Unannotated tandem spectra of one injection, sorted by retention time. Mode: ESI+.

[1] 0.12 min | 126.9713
m/z | rel. int. (%)
55.934 | 87.4
55.962 | 2.5
70.980 | 33.9
76.999 | 3.0
79.017 | 3.5
84.959 | 18.0
96.961 | 100.0
96.998 | 2.4
98.961 | 6.9
100.958 | 18.5

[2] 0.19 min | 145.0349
m/z | rel. int. (%)
55.934 | 16.3
60.985 | 2.7
62.982 | 100.0
71.038 | 5.1
96.960 | 4.1
100.111 | 2.6
104.009 | 55.1

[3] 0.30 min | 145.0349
m/z | rel. int. (%)
55.934 | 6.5
62.982 | 11.9
89.939 | 2.4
96.961 | 14.5
103.955 | 6.6
104.009 | 100.0
145.036 | 2.6

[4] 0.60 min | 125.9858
m/z | rel. int. (%)
40.969 | 68.9
42.975 | 13.7
57.934 | 20.3
84.960 | 100.0
110.007 | 12.5

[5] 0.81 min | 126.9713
m/z | rel. int. (%)
40.969 | 18.6
40.985 | 23.5
55.934 | 100.0
59.929 | 26.6
84.958 | 17.2
96.961 | 21.0

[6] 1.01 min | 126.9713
m/z | rel. int. (%)
55.934 | 100.0
56.964 | 26.8
68.971 | 16.8
100.953 | 14.4

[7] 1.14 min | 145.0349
m/z | rel. int. (%)
42.033 | 5.0
55.934 | 12.1
60.986 | 5.4
62.928 | 3.5
62.982 | 100.0
90.988 | 4.6
104.009 | 38.6

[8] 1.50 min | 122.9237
m/z | rel. int. (%)
82.015 | 100.0
82.051 | 4.5
82.073 | 2.4
106.034 | 13.7

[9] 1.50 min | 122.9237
m/z | rel. int. (%)
55.933 | 78.7
72.936 | 8.3
81.938 | 47.3
83.058 | 100.0
83.107 | 3.1
95.047 | 26.2

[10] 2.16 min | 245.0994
m/z | rel. int. (%)
117.933 | 56.1
140.028 | 82.4
140.071 | 3.7
158.084 | 16.2
226.908 | 100.0
226.962 | 7.4

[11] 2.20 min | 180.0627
m/z | rel. int. (%)
113.963 | 30.1
122.009 | 15.9
138.964 | 86.3
180.062 | 100.0

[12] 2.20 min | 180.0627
m/z | rel. int. (%)
56.966 | 33.7
69.033 | 38.4
69.053 | 7.0
97.967 | 39.7
99.005 | 17.2
118.012 | 49.8
120.953 | 100.0
120.992 | 4.0
121.007 | 2.4
122.976 | 58.2
122.998 | 5.6
124.968 | 18.0
174.968 | 7.0

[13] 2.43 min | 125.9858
m/z | rel. int. (%)
40.969 | 40.7
84.959 | 100.0
109.075 | 11.7
111.031 | 12.0

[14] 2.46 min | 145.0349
m/z | rel. int. (%)
43.017 | 3.5
47.959 | 10.1
54.033 | 4.9
55.934 | 3.5
56.964 | 3.1
60.987 | 4.2
61.001 | 3.0
62.982 | 100.0
104.009 | 32.0

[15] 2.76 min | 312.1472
m/z | rel. int. (%)
79.054 | 1.1
118.064 | 1.2
131.048 | 1.1
146.059 | 3.3
149.048 | 1.0
162.056 | 3.8
163.062 | 3.4
164.070 | 47.7
164.105 | 1.8
165.074 | 6.1
180.090 | 1.7
193.095 | 1.6
205.098 | 3.7
209.094 | 4.6
212.077 | 1.2
213.089 | 1.9
222.109 | 1.0
254.118 | 1.8
255.071 | 1.3
295.145 | 1.6
297.160 | 1.2
299.112 | 1.2
304.137 | 5.8
312.148 | 100.0

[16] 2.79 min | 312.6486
m/z | rel. int. (%)
44.050 | 5.4
107.049 | 4.1
118.064 | 2.2
131.049 | 3.0
146.060 | 9.7
154.077 | 2.4
162.054 | 9.3
163.062 | 16.7
164.071 | 100.0
165.073 | 12.2
180.089 | 3.9
188.070 | 2.3
205.096 | 15.5
209.095 | 26.3
211.074 | 8.0
225.093 | 4.1
254.117 | 6.5
279.125 | 2.3
297.161 | 2.6
304.136 | 9.5

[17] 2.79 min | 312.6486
m/z | rel. int. (%)
44.050 | 4.4
58.065 | 2.5
91.054 | 3.4
103.056 | 2.7
107.049 | 2.5
118.065 | 15.7
131.049 | 4.5
136.077 | 3.2
146.060 | 24.7
147.061 | 2.6
162.054 | 28.6
163.063 | 14.4
164.071 | 100.0
165.073 | 9.2
176.070 | 2.7
187.061 | 2.7
189.078 | 3.3
205.097 | 15.5
206.105 | 5.6
209.093 | 3.7
211.076 | 19.0
212.078 | 4.3
213.092 | 3.1
225.090 | 4.7
237.090 | 3.6
239.105 | 6.0
254.115 | 4.0
256.135 | 3.5

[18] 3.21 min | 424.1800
m/z | rel. int. (%)
84.081 | 8.4
137.066 | 6.9
151.060 | 7.1
161.068 | 9.2
164.068 | 10.8
165.064 | 6.3
166.086 | 22.3
180.085 | 8.1
181.095 | 10.6
190.069 | 10.1
194.102 | 6.6
207.106 | 13.3
208.105 | 9.7
224.113 | 20.6
249.110 | 6.0
276.131 | 11.2
277.128 | 7.8
290.182 | 7.2
291.141 | 10.4
292.126 | 8.3
294.108 | 8.3
305.121 | 9.8
305.159 | 8.2
317.157 | 7.6
318.178 | 30.2
335.133 | 100.0
361.183 | 6.2
424.180 | 15.7

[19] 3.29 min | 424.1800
m/z | rel. int. (%)
95.035 | 66.6
98.975 | 84.5
135.052 | 20.0
142.164 | 19.7
166.083 | 92.1
172.075 | 40.6
181.092 | 46.1
183.075 | 34.0
195.099 | 100.0
207.109 | 53.7
218.917 | 67.6
239.126 | 53.1
248.133 | 15.5
249.122 | 11.7
251.088 | 55.5
269.028 | 57.2
303.140 | 14.7
307.131 | 14.3
318.180 | 65.9
319.140 | 18.0
321.153 | 20.6
334.970 | 41.0
335.129 | 75.9
335.153 | 18.6
335.233 | 12.6
335.664 | 16.4
336.194 | 14.6
361.185 | 62.5

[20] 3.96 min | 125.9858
m/z | rel. int. (%)
40.969 | 100.0
56.965 | 41.3
57.038 | 5.1
58.916 | 7.0
71.950 | 16.3
84.936 | 32.9
84.973 | 2.2
96.044 | 37.0

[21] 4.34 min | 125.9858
m/z | rel. int. (%)
40.969 | 100.0
41.063 | 2.4
44.043 | 24.9
53.938 | 8.3
56.964 | 16.0
58.961 | 2.5
65.964 | 13.0
115.052 | 11.7

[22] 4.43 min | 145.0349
m/z | rel. int. (%)
59.940 | 3.7
60.986 | 10.6
61.002 | 5.4
62.928 | 5.7
62.982 | 100.0
103.956 | 4.7
104.008 | 63.2

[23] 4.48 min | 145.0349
m/z | rel. int. (%)
41.037 | 4.7
53.938 | 3.7
60.986 | 10.8
62.928 | 9.1
62.982 | 100.0
104.009 | 32.7

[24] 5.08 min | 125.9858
m/z | rel. int. (%)
40.969 | 100.0
58.961 | 19.2
67.935 | 47.8
67.960 | 3.3
80.049 | 14.2

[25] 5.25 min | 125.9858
m/z | rel. int. (%)
40.969 | 100.0
41.003 | 2.5
56.964 | 23.6
84.959 | 13.4

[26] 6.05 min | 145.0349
m/z | rel. int. (%)
56.963 | 2.4
60.985 | 5.2
62.929 | 10.3
62.982 | 100.0
103.956 | 2.7
104.009 | 25.9

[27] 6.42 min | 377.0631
m/z | rel. int. (%)
44.057 | 42.0
70.064 | 51.2
84.958 | 84.5
84.984 | 4.4
217.985 | 100.0
218.021 | 5.4
221.128 | 38.5
255.065 | 44.5
255.149 | 3.4
322.013 | 75.6

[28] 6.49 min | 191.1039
m/z | rel. int. (%)
116.976 | 20.7
132.002 | 16.5
145.016 | 18.0
146.079 | 4.3
149.954 | 7.1
159.002 | 17.0
159.071 | 0.8
173.092 | 8.0
191.105 | 100.0

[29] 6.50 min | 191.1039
m/z | rel. int. (%)
73.028 | 35.0
105.068 | 55.0
105.090 | 3.5
117.981 | 100.0
118.021 | 3.2
122.947 | 28.5
124.962 | 36.4
132.002 | 60.4
132.035 | 4.5
132.061 | 2.7
132.118 | 3.6

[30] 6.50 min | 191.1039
m/z | rel. int. (%)
43.016 | 24.5
90.022 | 26.8
122.949 | 100.0
123.034 | 3.2

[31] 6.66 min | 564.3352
m/z | rel. int. (%)
111.080 | 4.6
122.027 | 95.7
123.117 | 5.1
265.159 | 2.3
267.174 | 8.4
279.172 | 2.1
281.190 | 2.3
285.185 | 7.2
301.178 | 2.3
315.231 | 2.4
319.205 | 5.1
321.218 | 2.6
363.268 | 2.0
389.284 | 11.2
407.297 | 16.3
425.305 | 29.2
564.335 | 100.0

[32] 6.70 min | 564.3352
m/z | rel. int. (%)
97.065 | 2.1
122.027 | 68.0
138.100 | 2.5
141.125 | 2.1
211.111 | 4.4
267.174 | 12.1
279.176 | 3.6
285.187 | 10.3
287.168 | 2.4
295.208 | 3.2
297.227 | 2.8
319.202 | 5.8
321.221 | 3.3
323.200 | 2.1
339.231 | 3.6
347.237 | 2.8
363.269 | 1.4
389.283 | 7.6
407.292 | 25.4
425.305 | 19.1
443.322 | 1.7
518.096 | 2.0
546.323 | 2.0
561.089 | 1.4
564.336 | 100.0

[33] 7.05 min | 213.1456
m/z | rel. int. (%)
43.044 | 13.0
56.043 | 4.3
106.953 | 100.0
119.016 | 20.2
120.954 | 41.4
123.080 | 24.0

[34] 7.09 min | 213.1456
m/z | rel. int. (%)
55.055 | 57.3
68.016 | 16.9
84.958 | 100.0
84.999 | 3.6
96.960 | 55.0
114.029 | 34.5
122.946 | 17.0
140.957 | 12.3

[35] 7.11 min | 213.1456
m/z | rel. int. (%)
55.934 | 9.0
56.941 | 60.4
81.070 | 66.3
84.960 | 100.0
85.002 | 4.9
115.056 | 35.4
133.030 | 15.0
135.968 | 72.5

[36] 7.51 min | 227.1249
m/z | rel. int. (%)
77.121 | 18.1
151.030 | 69.2
160.558 | 34.2
160.591 | 8.7
185.059 | 100.0

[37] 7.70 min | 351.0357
m/z | rel. int. (%)
171.113 | 66.1
209.098 | 100.0
227.855 | 39.5
233.123 | 21.1
291.125 | 91.5
297.779 | 9.5
309.947 | 20.0
310.014 | 50.9
310.050 | 10.2
321.080 | 26.9
340.384 | 23.6

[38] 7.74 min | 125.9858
m/z | rel. int. (%)
40.969 | 100.0
41.002 | 2.4
67.053 | 23.0
77.038 | 30.7

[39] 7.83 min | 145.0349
m/z | rel. int. (%)
59.060 | 2.9
59.930 | 4.4
62.929 | 16.1
62.982 | 100.0
63.023 | 2.0
104.008 | 44.6

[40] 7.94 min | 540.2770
m/z | rel. int. (%)
241.124 | 2.8
251.140 | 2.1
279.137 | 23.4
280.140 | 2.3
309.183 | 11.0
333.181 | 4.1
391.259 | 4.0
401.246 | 9.0
419.257 | 100.0
469.267 | 3.6
540.277 | 84.9

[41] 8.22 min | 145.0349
m/z | rel. int. (%)
62.929 | 15.3
62.982 | 100.0
63.005 | 2.4
103.955 | 2.4
104.008 | 30.2

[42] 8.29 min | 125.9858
m/z | rel. int. (%)
40.970 | 53.8
41.012 | 2.2
43.053 | 6.3
55.981 | 9.6
56.989 | 5.7
57.934 | 15.6
84.960 | 100.0

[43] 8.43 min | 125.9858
m/z | rel. int. (%)
40.970 | 100.0
41.005 | 2.2
41.054 | 12.2
58.952 | 21.1
58.965 | 6.1
59.930 | 41.4
84.938 | 38.6
122.085 | 7.6

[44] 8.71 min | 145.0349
m/z | rel. int. (%)
56.990 | 6.9
62.929 | 17.2
62.982 | 100.0
63.024 | 2.5
67.054 | 3.0
80.049 | 4.9
91.052 | 6.7
99.926 | 5.1
101.994 | 6.5
103.955 | 5.4
104.008 | 33.3
118.064 | 4.6

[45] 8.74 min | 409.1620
m/z | rel. int. (%)
40.961 | 100.0
40.983 | 7.7
40.990 | 2.8
71.085 | 41.1
165.896 | 18.9
226.016 | 37.5
331.814 | 52.8
331.857 | 5.4
358.096 | 49.8
376.277 | 67.3

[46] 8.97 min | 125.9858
m/z | rel. int. (%)
40.969 | 100.0
40.994 | 2.3
59.930 | 60.1
84.959 | 51.2
84.995 | 2.6

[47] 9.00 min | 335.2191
m/z | rel. int. (%)
102.852 | 2.5
190.934 | 27.0
191.008 | 0.9
207.019 | 2.8
212.894 | 7.7
274.893 | 15.8
276.884 | 18.2
277.178 | 15.6
302.192 | 2.4
335.218 | 100.0

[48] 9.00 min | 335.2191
m/z | rel. int. (%)
56.964 | 25.8
65.023 | 28.9
79.038 | 10.0
82.981 | 17.8
90.978 | 25.6
107.048 | 57.6
115.005 | 60.3
115.030 | 2.7
115.060 | 5.0
123.019 | 7.7
183.067 | 100.0
183.139 | 6.5
195.043 | 44.7
213.031 | 33.5
213.051 | 5.8
240.871 | 12.3
280.089 | 18.4

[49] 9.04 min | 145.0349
m/z | rel. int. (%)
62.982 | 10.5
68.937 | 7.4
103.956 | 29.3
104.009 | 100.0

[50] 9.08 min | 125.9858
m/z | rel. int. (%)
40.969 | 100.0
40.994 | 2.8
67.935 | 27.6

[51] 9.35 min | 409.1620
m/z | rel. int. (%)
56.965 | 100.0
81.029 | 34.4
107.007 | 30.8
199.140 | 12.3
233.084 | 13.4
248.117 | 50.0
248.144 | 11.5
251.909 | 17.6
276.031 | 41.3
304.857 | 19.8
373.322 | 52.0
375.909 | 7.5

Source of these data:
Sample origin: Aspergillus section Flavi
Mass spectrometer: Agilent Quadrupole Time-of-Flight LC/MS
Time: 7 days
Material: agar culture plugs
Medium: Czapek yeast agar (CYA)
Extract: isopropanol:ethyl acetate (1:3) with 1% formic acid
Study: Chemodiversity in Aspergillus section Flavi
